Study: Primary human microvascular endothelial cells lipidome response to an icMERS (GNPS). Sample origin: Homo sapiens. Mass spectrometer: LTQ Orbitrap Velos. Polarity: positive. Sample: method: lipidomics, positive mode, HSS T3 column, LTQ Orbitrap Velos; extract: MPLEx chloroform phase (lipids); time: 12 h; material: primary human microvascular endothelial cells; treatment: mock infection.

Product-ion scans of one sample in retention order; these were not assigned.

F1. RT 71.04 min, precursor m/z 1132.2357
m/z  norm. int.
268.299  7.2
269.302  2.7
296.330  46.1
297.333  17.9
300.325  5.3
324.361  12.2
325.365  6.0
352.392  6.4
353.396  3.2
534.596  7.1
535.598  7.6
552.606  93.8
553.609  94.0
554.612  12.3
562.626  8.2
563.630  7.9
580.636  92.7
581.640  100.0
582.643  14.0

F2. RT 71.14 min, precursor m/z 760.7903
m/z  norm. int.
184.071  75.0
619.851  3.0
704.846  7.6
707.776  3.4
714.825  2.0
724.991  3.7
725.858  14.7
742.856  38.2
743.856  100.0

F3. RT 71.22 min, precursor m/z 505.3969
m/z  norm. int.
109.130  14.9
111.147  8.1
123.154  10.5
125.140  9.6
137.177  12.6
193.222  15.3
235.297  7.4
249.306  4.7
253.161  8.2
283.000  7.8
295.290  10.7
296.366  4.5
309.361  11.3
319.367  7.0
323.338  6.2
335.859  4.0
337.341  15.0
358.346  5.5
365.434  15.6
375.439  5.0
389.419  3.9
393.450  7.0
407.384  8.2
421.462  23.1
431.510  4.0
449.412  7.2
487.463  100.0
488.483  12.6

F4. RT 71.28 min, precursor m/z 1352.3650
m/z  norm. int.
281.033  26.8
282.113  9.0
283.099  5.1
324.963  16.1
326.005  6.6
326.957  11.3
341.031  35.6
342.083  14.5
343.027  10.5
355.102  92.2
356.034  37.8
357.047  28.1
358.990  8.9
360.034  4.0
369.149  4.1
415.093  6.0
416.978  4.9
429.136  100.0
430.069  50.9
431.110  41.8
503.098  46.4
504.101  22.5
505.124  19.2
577.222  4.1
578.183  3.5
1319.437  3.5
1334.222  5.3
1335.426  4.8

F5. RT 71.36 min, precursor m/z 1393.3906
m/z  norm. int.
668.720  23.4
767.640  20.9
770.793  44.6
781.870  45.2
784.964  19.8
794.765  21.0
880.879  25.3
1004.217  22.4
1005.973  20.1
1095.301  65.0
1131.548  40.8
1166.304  22.1
1178.143  21.4
1207.255  28.2
1242.323  70.6
1243.620  39.4
1276.468  24.4
1279.561  30.1
1327.977  30.1
1329.225  41.9
1330.430  21.4
1333.645  22.8
1334.559  52.2
1357.399  21.4
1358.352  71.5
1359.295  21.2
1375.439  80.3
1376.240  100.0

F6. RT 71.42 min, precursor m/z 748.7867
m/z  norm. int.
464.553  2.8
492.580  3.0
674.819  3.2
695.786  11.9
713.778  100.0
714.391  2.2
730.775  9.7
731.799  26.2

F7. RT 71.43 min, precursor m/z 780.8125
m/z  norm. int.
389.451  18.5
390.366  14.1
392.347  31.4
420.493  10.0
481.514  8.1
495.398  11.9
507.552  7.8
509.516  33.8
521.656  12.2
535.621  13.4
545.705  14.6
639.627  23.4
673.870  24.4
675.776  8.0
692.780  29.2
697.846  24.0
709.793  14.3
711.880  11.9
715.835  54.3
717.870  11.8
727.836  30.8
729.933  12.4
731.933  10.5
745.911  73.0
746.793  10.7
761.943  16.3
762.954  100.0
763.880  46.3

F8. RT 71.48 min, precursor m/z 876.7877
m/z  norm. int.
547.557  3.0
548.549  4.3
549.484  4.2
550.494  2.1
551.527  2.1
575.602  22.3
576.571  75.3
577.555  95.3
578.535  46.8
579.510  48.9
601.570  15.5
602.605  62.3
603.556  77.4
604.548  24.3
605.541  33.4
841.801  11.3
859.752  100.0

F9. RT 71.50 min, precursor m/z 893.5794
m/z  norm. int.
339.981  10.9
361.387  2.3
457.389  2.1
501.540  64.7
519.522  100.0
520.296  2.1
539.503  3.4
580.707  5.3
819.814  5.7
836.875  2.5
837.846  4.2
858.891  2.6
865.918  3.4
875.078  8.6
875.923  29.5
876.627  11.5

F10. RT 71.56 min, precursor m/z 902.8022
m/z  norm. int.
601.696  25.2
602.668  84.8
603.617  100.0
604.602  39.5
605.588  39.7
631.624  2.5
867.900  10.6
884.950  11.2
885.899  93.1

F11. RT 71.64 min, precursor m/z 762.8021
m/z  norm. int.
184.003  11.8
185.189  2.8
241.274  3.3
255.215  4.5
269.225  4.6
283.210  4.0
297.290  5.0
311.245  6.0
325.278  5.8
339.307  5.8
353.295  5.1
367.368  4.5
381.435  4.4
395.435  4.6
409.383  5.0
437.521  3.0
451.469  3.4
465.467  3.3
479.437  3.9
493.529  3.0
507.498  4.0
577.638  7.1
605.679  2.9
709.918  4.2
726.911  3.9
727.799  39.0
744.903  40.6
745.792  100.0

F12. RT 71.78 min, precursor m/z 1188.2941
m/z  norm. int.
580.772  93.9
581.605  23.4
608.796  100.0
609.593  25.4

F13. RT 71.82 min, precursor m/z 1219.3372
m/z  norm. int.
609.261  59.8
610.015  100.0
610.678  68.8
611.501  28.5

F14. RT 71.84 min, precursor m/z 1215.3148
m/z  norm. int.
590.677  2.0
606.672  84.7
607.670  100.0
608.692  89.2
609.781  97.1

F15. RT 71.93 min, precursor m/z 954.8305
m/z  norm. int.
495.419  4.0
603.587  9.4
604.574  20.8
605.567  15.8
606.567  2.1
607.579  8.1
627.567  2.4
628.547  2.1
629.572  2.1
630.596  2.0
631.608  2.3
653.623  9.2
654.605  27.4
655.575  22.9
680.600  2.2
681.626  2.7
683.683  2.1
767.606  3.0
919.875  5.8
936.875  32.3
937.842  100.0

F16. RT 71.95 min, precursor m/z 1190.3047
m/z  norm. int.
580.770  45.6
581.699  88.4
582.624  42.5
608.850  45.0
609.762  100.0
610.670  50.2

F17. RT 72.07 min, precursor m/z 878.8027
m/z  norm. int.
549.614  2.1
550.560  5.8
551.546  5.1
577.661  29.6
578.669  100.0
579.569  97.6
580.362  2.2
603.615  10.2
604.643  39.6
605.607  45.5
606.619  6.7
607.590  6.9
632.626  2.8
633.655  4.3
861.802  31.5

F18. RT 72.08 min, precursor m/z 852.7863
m/z  norm. int.
523.521  3.5
524.519  5.9
525.520  4.5
550.572  6.0
551.664  23.7
552.608  53.3
553.544  51.8
577.684  22.7
578.678  93.3
579.557  100.0
580.518  3.5
581.655  3.5
606.620  7.6
607.614  11.9
835.231  2.7
835.869  14.6

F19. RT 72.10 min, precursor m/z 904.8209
m/z  norm. int.
576.563  3.3
577.551  3.6
603.690  27.6
604.662  100.0
605.564  91.5
631.615  2.6
632.620  5.5
633.701  6.3
869.958  2.0
887.046  4.5
887.882  31.5

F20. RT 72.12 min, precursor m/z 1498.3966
m/z  norm. int.
325.089  21.1
326.977  11.4
341.091  45.0
355.110  85.4
369.249  6.1
384.957  6.3
415.191  7.8
429.203  100.0
503.130  52.1
503.745  4.4
577.271  4.8
627.770  4.9
795.881  5.7
841.883  6.0
873.354  9.0
890.210  8.9
891.112  11.9
1161.633  5.1
1169.623  5.5
1199.296  4.2
1241.810  5.5
1243.046  6.4
1284.202  6.2
1435.722  7.4
1452.543  4.8
1464.406  10.4
1465.565  6.3
1480.514  12.3

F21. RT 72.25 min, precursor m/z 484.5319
m/z  norm. int.
328.357  10.9
329.359  50.1
330.362  43.0
339.380  5.6
340.384  6.6
356.388  14.0
357.390  80.4
358.393  100.0
396.445  2.0

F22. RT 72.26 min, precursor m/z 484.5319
m/z  norm. int.
330.379  100.0
357.415  54.4
358.428  61.8

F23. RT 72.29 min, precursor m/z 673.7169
m/z  norm. int.
151.082  8.7
165.203  6.2
179.222  4.4
193.183  8.5
235.177  3.4
323.372  3.8
337.391  6.1
365.401  8.6
379.407  9.4
393.437  9.5
407.420  9.7
421.411  12.8
435.460  13.1
449.520  12.2
463.551  10.5
477.540  12.0
491.527  9.6
505.532  12.7
533.569  9.5
547.575  11.3
561.590  11.0
571.710  4.5
575.675  8.1
589.637  13.1
603.699  13.0
617.666  6.4
655.729  100.0
656.621  4.9

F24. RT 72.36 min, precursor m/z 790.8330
m/z  norm. int.
605.598  14.6
716.906  2.6
737.796  13.0
755.785  100.0
756.417  2.4
772.938  7.1
773.833  26.2

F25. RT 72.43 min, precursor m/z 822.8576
m/z  norm. int.
184.041  6.6
521.575  5.9
523.507  44.1
537.597  7.6
549.502  85.6
551.627  58.0
563.576  9.8
565.459  3.7
576.926  5.2
577.542  33.3
650.673  7.8
715.816  7.5
717.882  3.4
731.866  5.8
734.959  6.4
739.894  6.9
751.820  4.6
757.816  23.1
759.745  3.3
766.778  5.0
769.940  13.5
771.913  6.0
773.872  5.6
786.819  3.5
787.972  16.1
804.869  43.3
805.782  13.2
822.866  100.0

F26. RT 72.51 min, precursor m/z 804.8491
m/z  norm. int.
95.085  3.1
97.100  2.6
109.101  2.2
111.116  2.2
123.117  2.4
124.999  4.0
184.073  100.0
185.077  2.7
267.267  3.4
437.142  4.7
718.136  2.1
786.838  7.1

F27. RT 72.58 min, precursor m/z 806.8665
m/z  norm. int.
207.212  2.0
535.599  4.4
608.768  4.7
730.886  3.1
731.874  9.1
753.885  20.9
770.837  2.9
771.896  73.1
788.171  4.7
789.123  31.1
789.904  100.0

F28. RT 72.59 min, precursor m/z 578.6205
m/z  norm. int.
562.749  100.0

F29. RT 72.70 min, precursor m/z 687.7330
m/z  norm. int.
165.124  8.1
207.197  4.9
295.311  5.0
309.300  7.6
323.330  6.2
337.408  6.6
351.355  7.4
365.419  7.1
379.369  9.1
393.314  9.5
407.465  7.3
421.497  9.4
435.414  10.9
449.527  9.3
463.549  11.6
491.592  8.7
505.546  9.9
533.570  9.3
547.580  9.0
561.696  11.8
575.683  9.7
589.667  12.9
603.706  11.3
617.737  13.0
631.710  14.8
660.871  4.2
669.751  100.0
670.742  4.3

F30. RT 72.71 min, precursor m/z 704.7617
m/z  norm. int.
183.997  5.6
284.257  29.5
312.370  2.6
338.393  4.3
340.358  36.9
380.423  5.3
392.452  2.1
646.746  2.5
668.763  3.8
669.787  11.0
685.858  2.7
686.750  44.9
687.734  100.0
688.513  2.2

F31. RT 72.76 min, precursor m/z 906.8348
m/z  norm. int.
549.536  2.9
550.558  7.0
551.542  5.4
577.617  18.8
578.636  42.6
579.587  36.8
603.667  10.7
604.663  34.0
605.674  59.4
606.646  94.3
607.587  100.0
631.654  6.1
632.648  25.1
633.644  33.6
634.654  6.1
635.638  6.8
660.636  7.5
661.657  11.0
871.914  2.1
889.092  4.9
889.903  39.2

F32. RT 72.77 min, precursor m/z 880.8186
m/z  norm. int.
523.516  2.0
524.492  4.6
525.527  2.9
551.534  13.7
552.552  15.2
553.550  14.6
577.657  22.7
578.648  77.9
579.622  100.0
580.606  68.3
581.558  71.7
605.627  19.6
606.629  75.2
607.594  94.4
608.636  2.0
634.676  4.4
635.657  7.9
863.055  3.5
863.876  23.0

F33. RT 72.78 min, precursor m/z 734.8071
m/z  norm. int.
184.090  5.3
300.318  2.4
370.415  3.5
536.642  7.9
716.266  2.7
717.698  100.0

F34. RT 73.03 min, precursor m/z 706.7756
m/z  norm. int.
184.059  7.0
300.352  3.6
323.241  3.2
328.363  4.1
338.398  7.2
340.380  5.4
356.378  35.0
384.408  3.8
426.452  17.9
552.563  5.5
604.714  2.1
646.792  3.4
660.768  2.4
671.214  2.6
671.890  2.8
672.770  2.7
688.162  6.4
688.954  25.8
689.779  100.0

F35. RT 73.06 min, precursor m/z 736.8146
m/z  norm. int.
356.435  7.0
370.405  2.1
372.434  2.8
680.825  4.2
718.545  11.4
719.771  100.0
720.438  2.2

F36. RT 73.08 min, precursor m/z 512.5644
m/z  norm. int.
339.380  2.6
340.383  2.2
356.388  21.9
357.391  94.5
358.394  100.0

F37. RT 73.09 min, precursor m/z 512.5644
m/z  norm. int.
358.391  100.0
358.996  3.2

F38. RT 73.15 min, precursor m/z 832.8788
m/z  norm. int.
124.999  3.1
184.073  100.0

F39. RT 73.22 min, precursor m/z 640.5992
m/z  norm. int.
260.275  10.7
267.281  38.9
325.337  9.9
328.376  8.3
340.098  35.6
369.449  70.4
370.328  9.6
384.278  11.7
385.429  14.7
387.796  8.1
400.424  30.5
471.571  9.3
473.274  8.0
478.384  9.4
509.551  11.5
514.831  8.5
522.722  17.2
546.556  12.7
567.379  16.3
580.382  19.3
594.474  18.4
605.621  14.4
613.619  13.5
614.535  10.5
621.844  30.7
622.773  83.1
623.625  100.0
624.399  65.0

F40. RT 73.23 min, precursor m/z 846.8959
m/z  norm. int.
95.085  4.8
97.101  3.5
109.101  5.6
138.122  2.8
184.073  100.0
189.155  2.6
208.207  2.9
258.014  2.4
267.266  3.1
275.225  2.8
382.262  2.7
420.985  3.0
443.922  2.9
624.457  2.5
637.936  2.9
770.574  3.4
828.898  3.5
832.709  3.0

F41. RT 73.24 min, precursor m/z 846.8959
m/z  norm. int.
184.038  6.4
241.283  4.4
283.195  3.6
325.262  6.3
339.358  4.2
353.418  5.6
451.444  4.2
465.558  3.1
493.568  5.1
521.721  3.2
535.647  3.2
547.647  7.8
549.591  7.6
562.690  4.7
563.766  4.4
564.640  3.9
575.579  13.2
589.753  4.3
590.766  8.7
608.783  3.6
661.828  11.8
774.075  4.0
793.963  6.2
811.049  5.1
812.001  48.6
828.291  7.2
829.063  48.0
830.004  100.0

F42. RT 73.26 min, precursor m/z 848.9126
m/z  norm. int.
207.253  2.8
325.224  2.2
521.590  2.9
547.481  3.4
549.522  25.5
550.547  3.4
551.527  12.0
563.640  2.8
575.560  25.5
576.575  3.5
577.607  29.7
578.621  2.0
603.627  4.1
769.997  2.2
773.055  5.4
774.010  6.2
785.950  2.4
792.927  2.4
795.973  21.6
813.051  6.1
813.958  67.4
831.012  43.6
831.961  100.0

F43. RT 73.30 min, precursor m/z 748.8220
m/z  norm. int.
169.163  2.3
184.058  3.6
328.387  4.1
341.382  2.3
342.296  7.3
356.386  5.0
364.318  3.4
384.474  2.3
713.760  4.4
730.149  6.2
731.014  20.2
731.816  100.0

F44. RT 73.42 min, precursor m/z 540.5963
m/z  norm. int.
114.128  2.2
283.319  2.2
300.327  2.1
301.328  5.5
302.333  2.7
329.359  2.5
338.377  31.5
339.380  100.0
340.384  82.5
408.451  2.0
409.458  13.4
410.462  21.3
411.474  2.9
412.475  2.7
428.472  3.3
451.505  7.5
452.508  22.7
470.520  2.4
540.597  65.3

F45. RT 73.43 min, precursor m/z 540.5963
m/z  norm. int.
300.354  40.5
301.346  100.0
302.339  55.5
329.368  8.1
330.352  5.7
338.383  14.2
339.383  37.8
340.400  27.1
452.523  11.3
523.411  2.3

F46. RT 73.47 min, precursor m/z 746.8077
m/z  norm. int.
184.027  10.3
340.378  11.8
605.593  12.9
648.891  2.2
688.735  2.2
710.876  4.7
711.803  9.6
728.815  41.7
729.812  100.0

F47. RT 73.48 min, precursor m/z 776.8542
m/z  norm. int.
169.153  2.7
183.178  2.2
197.234  2.2
370.384  4.7
758.068  3.6
759.018  22.6
759.855  100.0

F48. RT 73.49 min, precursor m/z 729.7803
m/z  norm. int.
165.170  7.9
207.230  5.7
267.272  6.6
295.275  5.9
337.413  8.4
351.335  8.2
365.398  5.7
379.450  8.7
393.384  11.4
407.431  9.1
435.448  9.6
449.485  8.2
463.483  11.3
477.494  8.0
505.525  10.5
519.603  11.6
533.667  8.8
547.601  12.6
561.573  9.4
575.606  8.9
589.670  9.3
603.699  9.2
617.781  6.9
631.744  11.3
645.698  15.1
659.755  11.0
673.776  11.7
711.839  100.0

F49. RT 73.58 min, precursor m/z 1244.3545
m/z  norm. int.
296.330  14.0
297.333  8.8
324.361  13.5
325.364  7.9
352.392  24.1
353.396  18.4
354.399  3.3
356.387  2.8
357.391  2.2
590.657  4.8
591.660  8.8
592.664  4.1
608.668  54.3
609.671  94.6
610.674  40.7
618.687  5.1
619.692  9.9
620.695  5.1
636.699  52.6
637.702  100.0
638.705  44.4

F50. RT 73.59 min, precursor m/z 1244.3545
m/z  norm. int.
608.792  91.7
609.672  84.9
636.825  97.9
637.688  100.0
638.397  2.7

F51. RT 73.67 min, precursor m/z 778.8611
m/z  norm. int.
356.413  7.0
743.825  3.5
760.284  4.7
761.763  100.0
